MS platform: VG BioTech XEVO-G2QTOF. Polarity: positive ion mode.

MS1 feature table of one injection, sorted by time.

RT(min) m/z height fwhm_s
0.06 156.966 1.8e2 2
0.07 139.961 1.7e2 3
0.08 96.961 1.3e2 4
0.08 129.017 1.1e2 2
0.10 142.963 1.3e2 2
0.11 291.949 1.2e2 3
0.12 118.938 1.3e2 2
0.13 171.994 1.6e2 2
0.13 97.967 2.7e2 1
0.14 159.972 2.8e2 2
0.14 147.930 1.3e2 2
0.14 139.968 1.2e2 4
0.14 139.963 2.0e2 6
0.14 145.954 1.9e2 1
0.14 169.975 1.6e2 2
0.14 186.980 1.4e2 2
0.15 182.958 1.8e2 2
0.16 145.955 1.5e2 3
0.17 154.964 1.8e2 4
0.20 186.976 1.5e2 3
0.21 96.960 1.9e2 3
0.21 184.993 1.2e2 4
0.22 107.951 2.3e2 2
0.23 159.963 2.7e2 2
0.23 118.945 1.9e2 3
0.23 149.932 1.2e2 4
0.23 258.881 1.1e2 2
0.24 142.957 1.9e2 2
0.24 184.980 1.8e2 4
0.25 158.001 1.3e2 5
0.25 187.963 1.2e2 3
0.26 96.961 1.5e2 4
0.27 154.965 1.2e2 2
0.28 153.128 1.2e2 5
0.29 118.941 3.5e2 7
0.29 184.987 2.8e2 4
0.29 142.962 2.0e2 12
0.29 107.950 1.6e2 3
0.30 169.974 1.1e2 4
0.30 147.938 1.1e2 2
0.30 145.952 1.4e2 2
0.31 143.963 2.1e2 2
0.31 97.965 2.0e2 1
0.31 187.959 1.4e2 4
0.35 182.962 1.5e2 9
0.36 171.988 1.7e2 4
0.36 186.982 1.4e2 7
0.36 159.963 3.2e2 4
0.36 171.994 1.3e2 5
0.38 139.962 2.2e2 2
0.39 149.931 1.4e2 7
0.40 146.937 1.2e2 7
0.40 154.968 1.5e2 3
0.41 117.934 2.3e2 1
0.42 145.929 2.0e2 6
0.42 139.003 1.2e2 2
0.43 159.967 3.6e2 4
0.45 97.968 2.7e2 2
0.45 182.961 1.4e2 7
0.45 97.971 1.2e2 2
0.46 142.959 2.2e2 11
0.47 171.996 1.6e2 4
0.50 169.975 1.3e2 6
0.51 118.944 2.9e2 3
0.51 143.962 2.1e2 3
0.52 142.956 1.3e2 2
0.52 117.934 3.2e2 2
0.52 139.964 1.9e2 5
0.53 159.967 3.5e2 5
0.53 163.937 2.3e2 2
0.53 145.955 1.2e2 7
0.53 201.958 1.5e2 2
0.54 149.934 1.7e2 2
0.55 147.930 1.4e2 2
0.55 136.947 1.1e2 4
0.56 158.004 1.2e2 2
0.57 118.941 3.6e2 5
0.57 139.962 2.7e2 2
0.57 107.952 1.2e2 8
0.57 96.961 1.6e2 1
0.58 184.990 1.9e2 2
0.58 97.968 1.8e2 7
0.60 145.930 1.9e2 5
0.60 154.965 1.8e2 3
0.60 169.980 1.6e2 3
0.60 118.943 2.5e2 6
0.61 182.960 1.1e2 3
0.61 143.958 3.2e2 5
0.61 171.992 1.2e2 3
0.62 139.966 2.0e2 2
0.62 114.970 1.5e2 1
0.62 142.962 2.0e2 5
0.62 145.955 1.5e2 5
0.66 145.928 1.7e2 3
0.66 156.964 2.1e2 4
0.66 187.959 1.5e2 3
0.66 149.931 1.3e2 7
0.67 139.963 1.4e2 6
0.67 182.959 2.3e2 1
0.68 147.931 1.3e2 4
